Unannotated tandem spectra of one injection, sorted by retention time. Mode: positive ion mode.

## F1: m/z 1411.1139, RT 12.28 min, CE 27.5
```
111.845, 213
146.983, 404
151.899, 212
183.098, 201
563.536, 286
709.519, 999
724.671, 276
746.889, 226
928.873, 257
1181.777, 261
```

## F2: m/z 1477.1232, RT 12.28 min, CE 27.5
```
146.983, 713
238.776, 273
316.937, 264
366.378, 329
651.535, 999
690.594, 369
773.919, 318
775.524, 473
834.602, 370
1293.058, 291
```

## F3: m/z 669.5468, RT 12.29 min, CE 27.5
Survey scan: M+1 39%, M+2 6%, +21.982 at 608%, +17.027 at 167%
```
67.055, 329
81.070, 555
91.947, 729
91.954, 999
97.101, 370
102.118, 286
109.102, 294
217.196, 466
297.261, 453
315.269, 454
404.319, 336
455.245, 355
655.728, 407
669.538, 770
```

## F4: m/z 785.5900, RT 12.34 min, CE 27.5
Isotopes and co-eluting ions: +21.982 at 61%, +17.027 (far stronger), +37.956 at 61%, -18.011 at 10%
```
86.097, 109
91.949, 91
95.982, 25
125.000, 31
146.982, 173
184.074, 999
185.077, 124
250.786, 32
524.787, 30
580.541, 33
```

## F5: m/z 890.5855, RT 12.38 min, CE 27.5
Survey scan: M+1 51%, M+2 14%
```
66.914, 38
71.059, 44
86.097, 313
91.953, 163
110.930, 44
146.982, 999
184.074, 572
190.801, 45
220.189, 39
225.269, 43
377.385, 41
512.134, 46
617.555, 261
639.533, 971
689.076, 50
763.528, 384
822.604, 272
```

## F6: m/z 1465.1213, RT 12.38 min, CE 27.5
```
126.055, 219
138.055, 210
144.066, 164
146.982, 712
186.077, 308
204.087, 536
215.884, 85
252.268, 151
264.269, 999
282.279, 165
321.753, 99
439.418, 100
489.128, 98
612.604, 100
617.549, 265
630.621, 120
639.537, 991
763.531, 460
784.464, 118
822.584, 250
```

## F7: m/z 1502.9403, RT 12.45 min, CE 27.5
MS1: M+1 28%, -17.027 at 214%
```
124.215, 60
126.055, 274
138.056, 176
139.058, 60
143.738, 72
144.066, 216
151.975, 56
186.077, 478
187.080, 113
188.081, 67
204.087, 999
205.090, 267
264.269, 511
265.272, 387
290.088, 114
429.664, 66
631.624, 80
632.617, 66
727.640, 75
762.834, 73
980.576, 74
1062.998, 69
```

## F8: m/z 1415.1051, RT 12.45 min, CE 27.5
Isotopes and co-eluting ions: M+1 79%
```
146.982, 751
258.232, 76
617.549, 330
639.534, 999
640.702, 99
721.103, 106
763.534, 381
822.594, 322
```

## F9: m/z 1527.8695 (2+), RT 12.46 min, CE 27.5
```
248.245, 37
280.921, 35
334.063, 37
337.591, 40
352.062, 116
429.343, 40
584.981, 40
639.861, 44
812.659, 52
814.656, 64
855.658, 51
997.052, 58
1052.467, 45
1197.802, 592
1198.802, 999
1199.804, 67
1306.804, 80
1509.876, 122
1527.880, 428
1765.473, 63
2161.085, 72
```

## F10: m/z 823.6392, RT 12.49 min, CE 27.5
```
81.070, 27
86.097, 289
87.100, 34
91.954, 18
95.086, 37
97.101, 14
109.101, 19
123.117, 21
125.000, 15
146.982, 999
147.986, 42
164.993, 16
184.074, 562
185.078, 61
188.009, 16
465.239, 22
466.246, 17
617.549, 30
618.555, 165
639.533, 74
640.538, 456
764.530, 103
```

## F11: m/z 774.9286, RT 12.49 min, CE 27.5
```
81.070, 17
86.097, 36
91.949, 44
91.955, 37
93.071, 17
95.086, 17
97.065, 18
112.964, 17
120.966, 109
132.988, 23
133.103, 17
164.009, 120
184.074, 999
185.078, 76
186.078, 26
266.750, 17
307.300, 31
352.062, 131
463.226, 48
633.522, 86
731.493, 62
732.988, 18
```

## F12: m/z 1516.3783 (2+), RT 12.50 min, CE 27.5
```
405.468, 41
421.950, 48
534.371, 44
589.720, 56
991.625, 55
1197.799, 999
1198.814, 361
1305.802, 57
1526.866, 103
```

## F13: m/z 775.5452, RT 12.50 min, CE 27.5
```
57.021, 34
62.916, 38
67.100, 37
86.097, 47
91.952, 194
120.967, 176
132.988, 67
146.983, 61
149.120, 46
164.009, 254
184.074, 999
185.077, 160
352.063, 280
464.230, 44
634.525, 113
650.361, 54
732.500, 114
775.544, 52
```

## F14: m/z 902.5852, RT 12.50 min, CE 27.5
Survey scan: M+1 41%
```
86.097, 264
91.949, 285
146.982, 506
227.151, 84
262.922, 96
299.366, 77
377.011, 85
509.789, 88
625.348, 106
651.534, 999
695.467, 94
775.523, 396
834.598, 152
```

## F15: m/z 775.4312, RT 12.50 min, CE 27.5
```
55.073, 31
77.062, 42
84.022, 34
86.097, 58
91.953, 332
120.004, 41
120.966, 167
132.988, 83
145.159, 47
146.982, 58
164.009, 186
184.074, 999
185.078, 162
186.078, 84
352.062, 384
353.063, 67
439.819, 46
445.373, 47
634.526, 73
732.503, 96
```

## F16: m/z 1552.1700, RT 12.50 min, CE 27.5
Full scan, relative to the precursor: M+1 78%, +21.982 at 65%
```
107.025, 55
116.886, 62
140.750, 69
154.260, 73
159.012, 82
184.074, 999
230.980, 87
310.327, 128
461.651, 106
858.387, 122
1254.755, 152
```

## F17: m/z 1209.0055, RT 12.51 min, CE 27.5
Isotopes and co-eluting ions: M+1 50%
```
91.952, 999
119.058, 144
224.059, 163
517.866, 168
556.204, 162
615.496, 761
616.499, 655
819.920, 169
999.791, 177
```

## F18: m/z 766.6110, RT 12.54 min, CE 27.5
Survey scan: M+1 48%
```
86.097, 34
91.954, 14
104.107, 11
125.000, 11
184.074, 999
```

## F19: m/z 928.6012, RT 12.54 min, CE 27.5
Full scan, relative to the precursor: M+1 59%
```
69.935, 99
86.097, 429
90.065, 102
91.952, 330
146.982, 816
238.242, 130
514.510, 134
538.126, 132
648.672, 145
677.549, 999
801.538, 445
860.617, 247
921.119, 143
```

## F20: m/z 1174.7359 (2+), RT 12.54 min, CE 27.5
```
168.681, 119
264.195, 160
269.046, 172
272.768, 175
290.480, 181
299.470, 158
323.209, 178
386.886, 195
639.534, 605
763.529, 432
822.596, 429
1197.789, 999
1198.804, 593
1526.877, 271
```

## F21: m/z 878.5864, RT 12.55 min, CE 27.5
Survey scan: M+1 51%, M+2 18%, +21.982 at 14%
```
86.097, 504
91.952, 655
146.982, 999
184.073, 236
291.224, 152
604.642, 153
605.550, 432
627.535, 703
751.519, 376
810.584, 229
820.626, 175
860.926, 164
```

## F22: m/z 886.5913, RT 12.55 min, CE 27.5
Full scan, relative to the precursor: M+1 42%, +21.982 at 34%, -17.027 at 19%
```
86.097, 938
91.948, 409
91.954, 498
146.983, 999
196.208, 226
308.703, 241
586.837, 268
635.538, 517
703.560, 504
759.528, 956
789.228, 280
```

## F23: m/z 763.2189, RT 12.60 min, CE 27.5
```
86.097, 35
125.000, 13
184.074, 999
185.078, 54
```

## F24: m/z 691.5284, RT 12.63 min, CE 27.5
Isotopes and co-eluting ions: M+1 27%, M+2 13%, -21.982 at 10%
```
52.056, 140
91.950, 791
100.110, 154
123.951, 159
132.825, 154
213.266, 178
384.436, 206
400.420, 171
403.870, 175
454.736, 185
548.097, 230
583.816, 168
606.028, 173
614.639, 176
633.687, 163
691.525, 999
```

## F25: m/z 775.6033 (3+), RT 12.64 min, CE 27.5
```
164.009, 28
184.074, 999
185.078, 246
186.078, 107
233.634, 40
274.201, 37
340.653, 40
346.524, 36
379.284, 37
502.382, 40
592.534, 69
732.504, 59
775.609, 75
779.403, 45
799.965, 49
1198.805, 125
1402.871, 48
1477.233, 47
```

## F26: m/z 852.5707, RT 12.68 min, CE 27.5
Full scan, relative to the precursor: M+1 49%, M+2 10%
```
81.070, 26
86.097, 316
91.951, 104
91.956, 27
119.844, 26
146.982, 999
184.075, 166
188.009, 29
201.941, 26
269.080, 33
283.209, 27
292.247, 27
476.360, 27
577.448, 27
579.537, 275
601.519, 497
725.511, 387
784.585, 242
```

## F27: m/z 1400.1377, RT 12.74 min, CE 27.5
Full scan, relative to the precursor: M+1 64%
```
146.983, 233
185.895, 189
598.552, 456
624.573, 999
651.418, 214
722.543, 228
748.559, 580
1069.430, 268
```

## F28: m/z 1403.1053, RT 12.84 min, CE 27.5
```
109.101, 15
146.982, 999
164.994, 17
188.010, 32
259.254, 12
305.369, 15
467.253, 29
526.322, 20
579.537, 178
601.518, 354
605.552, 250
611.737, 15
627.430, 15
627.534, 627
627.642, 23
725.512, 202
751.528, 358
784.584, 169
810.602, 271
```

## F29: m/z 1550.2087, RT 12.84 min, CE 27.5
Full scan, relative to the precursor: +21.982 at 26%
```
125.000, 20
146.982, 18
184.074, 999
198.090, 17
627.535, 11
762.613, 33
788.622, 30
1016.890, 10
```

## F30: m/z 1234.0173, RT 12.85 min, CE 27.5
```
86.097, 42
91.953, 67
126.911, 46
146.983, 162
240.160, 45
370.346, 53
373.403, 52
443.259, 47
615.498, 887
623.445, 49
627.527, 100
641.514, 999
735.247, 60
751.530, 78
797.574, 54
```

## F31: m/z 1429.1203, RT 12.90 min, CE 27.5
```
109.102, 18
123.117, 10
146.982, 999
232.883, 11
265.253, 15
289.267, 11
300.871, 10
467.252, 52
469.267, 18
526.326, 15
605.552, 373
627.534, 975
627.624, 14
695.052, 13
751.527, 502
810.600, 455
895.321, 11
```

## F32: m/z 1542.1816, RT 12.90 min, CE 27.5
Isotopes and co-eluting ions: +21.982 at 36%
```
125.000, 42
181.913, 14
184.074, 999
190.042, 13
258.466, 13
265.224, 12
522.512, 13
788.615, 36
1344.324, 15
```

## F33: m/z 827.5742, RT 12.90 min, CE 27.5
```
86.097, 86
87.100, 11
91.953, 38
125.001, 21
162.956, 130
184.074, 999
185.078, 127
606.556, 10
768.497, 17
```

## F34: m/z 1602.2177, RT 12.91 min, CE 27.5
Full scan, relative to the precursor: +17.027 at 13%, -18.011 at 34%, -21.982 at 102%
```
125.000, 38
146.982, 56
184.074, 999
185.078, 88
186.078, 16
198.091, 16
551.344, 11
573.043, 13
608.570, 12
627.539, 35
628.545, 37
629.541, 27
630.546, 17
752.535, 24
753.543, 20
788.615, 13
810.607, 16
812.606, 17
1000.971, 14
1521.824, 15
```

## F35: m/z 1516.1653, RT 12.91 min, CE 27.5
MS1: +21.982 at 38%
```
109.084, 25
125.000, 45
133.880, 28
141.932, 27
142.585, 28
146.983, 90
179.434, 29
182.457, 27
184.074, 999
206.847, 25
213.314, 27
233.732, 34
347.554, 29
627.531, 35
628.536, 44
788.611, 57
1108.714, 34
1172.914, 39
```

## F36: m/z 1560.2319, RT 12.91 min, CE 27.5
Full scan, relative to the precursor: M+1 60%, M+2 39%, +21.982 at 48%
```
111.628, 27
113.227, 25
115.287, 26
125.001, 40
146.982, 77
184.074, 999
518.616, 48
627.536, 95
751.529, 95
775.596, 55
```

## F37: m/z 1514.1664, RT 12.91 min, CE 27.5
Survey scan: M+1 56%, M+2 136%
```
146.982, 999
150.465, 103
181.306, 119
184.074, 201
411.608, 114
578.311, 122
605.550, 333
627.534, 966
751.529, 527
810.597, 633
860.467, 116
1088.435, 135
1172.666, 126
```

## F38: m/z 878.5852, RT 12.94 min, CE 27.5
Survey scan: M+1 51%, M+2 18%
```
71.073, 18
81.070, 16
83.086, 13
86.097, 335
90.066, 20
91.953, 29
95.086, 31
97.101, 19
146.982, 999
164.993, 18
188.009, 24
467.254, 34
506.363, 14
526.331, 12
605.451, 15
605.552, 265
627.428, 20
627.534, 704
627.642, 21
751.528, 369
810.454, 16
810.601, 308
```

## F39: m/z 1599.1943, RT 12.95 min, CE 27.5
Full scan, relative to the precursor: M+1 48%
```
125.000, 30
146.982, 381
184.074, 999
198.090, 52
265.254, 10
467.259, 21
526.331, 11
605.552, 136
606.554, 87
627.535, 385
627.639, 12
628.537, 241
650.590, 11
751.527, 228
752.531, 151
788.615, 24
810.600, 212
811.604, 170
```

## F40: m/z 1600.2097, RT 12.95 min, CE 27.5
```
125.000, 26
146.982, 181
184.074, 999
185.077, 42
198.090, 34
467.254, 11
605.554, 47
606.556, 43
607.558, 17
627.534, 133
628.537, 141
629.540, 49
751.528, 85
752.532, 86
753.533, 40
788.623, 16
789.626, 15
810.604, 71
811.604, 104
812.608, 44
```

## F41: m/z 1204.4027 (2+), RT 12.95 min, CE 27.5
```
181.716, 15
184.074, 39
198.090, 35
230.508, 14
244.734, 15
272.175, 13
394.447, 17
399.389, 16
451.765, 17
467.257, 43
605.553, 296
606.560, 85
627.459, 14
627.534, 939
628.538, 292
650.588, 22
751.527, 746
752.529, 242
810.601, 999
811.604, 344
812.612, 34
1851.941, 25
```

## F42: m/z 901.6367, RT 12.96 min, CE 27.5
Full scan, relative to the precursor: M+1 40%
```
86.097, 184
91.948, 66
91.954, 86
103.017, 17
146.982, 145
192.911, 16
340.878, 18
610.591, 40
626.188, 22
650.587, 999
774.449, 30
774.581, 488
833.657, 140
```

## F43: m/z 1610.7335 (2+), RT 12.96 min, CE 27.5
```
321.830, 36
365.771, 37
391.337, 43
394.614, 43
600.490, 40
605.548, 201
606.556, 74
627.536, 726
628.539, 168
650.586, 640
651.588, 266
751.529, 574
752.532, 208
774.580, 537
775.585, 265
810.603, 999
811.604, 435
833.653, 391
834.656, 143
3049.624, 70
```

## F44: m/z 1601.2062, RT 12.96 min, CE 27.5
```
125.000, 28
146.982, 123
184.074, 999
185.078, 79
186.078, 16
198.089, 21
605.556, 22
606.558, 28
607.563, 15
627.533, 60
628.536, 80
629.542, 51
630.550, 10
751.533, 32
752.535, 51
753.534, 32
789.623, 12
810.614, 25
811.603, 54
812.611, 31
813.602, 16
```

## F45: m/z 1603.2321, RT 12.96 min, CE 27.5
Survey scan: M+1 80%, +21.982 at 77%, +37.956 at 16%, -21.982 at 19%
```
125.000, 50
146.982, 62
162.274, 21
184.074, 999
185.077, 101
186.077, 26
186.965, 20
198.089, 29
627.533, 39
650.594, 42
781.292, 38
811.613, 42
893.858, 38
```

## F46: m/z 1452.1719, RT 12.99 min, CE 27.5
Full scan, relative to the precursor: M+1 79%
```
146.982, 134
650.586, 999
774.579, 460
833.654, 166
838.670, 32
1333.263, 27
```

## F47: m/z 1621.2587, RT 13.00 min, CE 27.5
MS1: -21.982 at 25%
```
146.982, 332
184.074, 345
198.089, 70
405.786, 16
444.498, 17
467.253, 25
493.050, 19
605.553, 103
606.557, 61
627.535, 317
627.630, 35
628.534, 166
650.588, 999
651.591, 659
751.528, 219
752.531, 99
774.579, 552
775.583, 438
810.602, 232
811.600, 109
833.649, 200
834.658, 175
```

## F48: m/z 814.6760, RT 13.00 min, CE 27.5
```
86.097, 39
125.000, 14
184.074, 999
185.077, 70
186.078, 50
```

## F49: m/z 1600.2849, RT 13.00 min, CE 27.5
```
125.000, 29
146.982, 228
147.985, 12
184.074, 999
185.078, 46
198.090, 29
467.259, 16
605.551, 52
606.558, 64
607.563, 15
627.535, 147
628.538, 193
629.542, 65
751.527, 70
752.528, 99
753.532, 60
774.578, 11
788.626, 14
810.600, 87
811.604, 116
812.606, 54
```

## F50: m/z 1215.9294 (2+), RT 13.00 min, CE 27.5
```
198.089, 46
330.369, 25
359.275, 28
360.101, 27
571.750, 29
605.551, 259
606.558, 102
627.534, 818
628.533, 201
650.490, 30
650.587, 999
651.592, 411
751.527, 659
752.532, 195
774.578, 872
775.585, 274
776.598, 39
810.601, 814
811.604, 306
812.615, 37
833.652, 382
834.658, 183
```

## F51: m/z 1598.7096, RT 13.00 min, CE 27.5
```
146.982, 635
184.074, 219
198.089, 83
265.254, 14
467.257, 36
506.363, 13
526.329, 13
605.553, 379
606.558, 16
627.459, 16
627.534, 999
628.541, 77
650.588, 22
651.591, 14
751.388, 14
751.528, 603
752.534, 54
775.571, 14
802.628, 14
810.601, 580
811.606, 65
911.189, 12
```

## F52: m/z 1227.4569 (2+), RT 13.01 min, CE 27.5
```
198.089, 30
497.670, 34
524.742, 37
627.533, 178
628.540, 98
650.587, 999
651.590, 439
652.596, 89
751.531, 135
752.530, 95
774.579, 813
775.583, 389
776.590, 60
810.595, 158
811.604, 88
833.653, 338
834.656, 218
835.658, 61
837.785, 44
1101.266, 39
2171.371, 49
2185.187, 51
```

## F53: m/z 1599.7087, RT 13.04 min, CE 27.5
```
125.000, 26
146.982, 422
184.074, 999
198.090, 58
303.758, 12
467.253, 26
526.328, 14
605.554, 141
606.556, 100
627.534, 402
628.538, 321
629.541, 23
650.603, 16
751.527, 230
752.530, 206
753.538, 14
788.614, 25
803.728, 15
810.600, 213
811.604, 215
1019.122, 15
1226.616, 14
```

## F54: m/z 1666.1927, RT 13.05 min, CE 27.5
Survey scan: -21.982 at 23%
```
120.262, 107
126.673, 81
146.982, 999
155.167, 90
164.783, 100
177.886, 99
184.283, 117
263.824, 141
548.860, 182
578.500, 165
605.551, 304
606.557, 319
627.533, 980
628.541, 659
650.592, 366
751.522, 721
752.529, 334
774.575, 230
810.605, 896
811.609, 575
833.654, 185
1077.864, 210
```

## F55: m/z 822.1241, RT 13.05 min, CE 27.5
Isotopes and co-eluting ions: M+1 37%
```
86.097, 213
91.947, 174
91.953, 399
108.991, 106
146.982, 270
171.164, 97
184.074, 999
```

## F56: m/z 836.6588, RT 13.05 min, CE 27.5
```
62.969, 26
73.040, 27
86.097, 470
91.949, 124
91.955, 73
95.086, 38
109.102, 26
110.024, 25
116.015, 25
132.832, 27
146.982, 999
184.074, 797
185.078, 48
387.442, 32
527.318, 34
631.567, 158
651.590, 98
652.590, 162
653.559, 332
777.559, 120
```

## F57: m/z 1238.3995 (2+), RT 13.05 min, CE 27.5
```
247.460, 73
490.919, 103
605.558, 266
627.534, 822
627.613, 76
628.548, 215
650.591, 324
751.533, 666
752.529, 198
774.583, 308
810.603, 999
811.607, 323
833.663, 134
856.434, 96
1524.322, 111
1789.472, 113
```

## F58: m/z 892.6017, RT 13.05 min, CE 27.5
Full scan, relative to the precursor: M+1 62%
```
86.097, 341
91.948, 166
91.954, 190
146.983, 999
182.189, 86
184.075, 146
249.970, 100
308.759, 81
419.158, 105
573.089, 97
605.549, 155
627.532, 543
651.590, 221
751.531, 413
810.594, 292
```

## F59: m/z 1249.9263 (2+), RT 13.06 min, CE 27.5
```
177.179, 66
177.459, 66
182.778, 65
266.601, 82
321.152, 86
490.682, 99
525.289, 90
605.398, 123
627.536, 706
628.536, 178
650.588, 999
651.592, 365
722.538, 105
751.530, 652
752.532, 197
774.583, 829
775.588, 316
810.600, 938
811.605, 226
833.658, 338
902.530, 113
1674.553, 131
```

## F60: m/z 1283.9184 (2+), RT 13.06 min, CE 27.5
```
235.542, 123
605.560, 325
627.537, 460
650.588, 915
651.589, 330
707.172, 162
751.526, 645
774.576, 730
810.595, 999
811.603, 393
833.654, 556
1358.691, 159
```

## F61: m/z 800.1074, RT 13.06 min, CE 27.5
```
63.028, 14
76.097, 13
79.047, 12
86.097, 42
91.949, 44
91.954, 25
162.956, 19
184.074, 999
185.077, 32
564.248, 20
```

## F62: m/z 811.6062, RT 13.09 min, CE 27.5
```
86.097, 57
104.108, 13
125.000, 15
146.982, 82
184.074, 999
606.555, 14
628.538, 24
```

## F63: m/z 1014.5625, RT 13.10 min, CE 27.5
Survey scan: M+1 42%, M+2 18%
```
82.016, 80
86.097, 160
91.948, 129
91.954, 248
146.982, 524
520.749, 96
605.549, 279
627.537, 607
751.528, 525
810.601, 999
```

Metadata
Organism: Mus musculus
Instrument: Thermo Q Exactive Orbitrap
Treatment: vehicle
Medium: control diet
Material: blood plasma
Sample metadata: sample source: Plasma; diet: ctrl; chromatography: Reversed phase; Thermo Acclaim C30 (150 x 2.1mm,3um)
Title: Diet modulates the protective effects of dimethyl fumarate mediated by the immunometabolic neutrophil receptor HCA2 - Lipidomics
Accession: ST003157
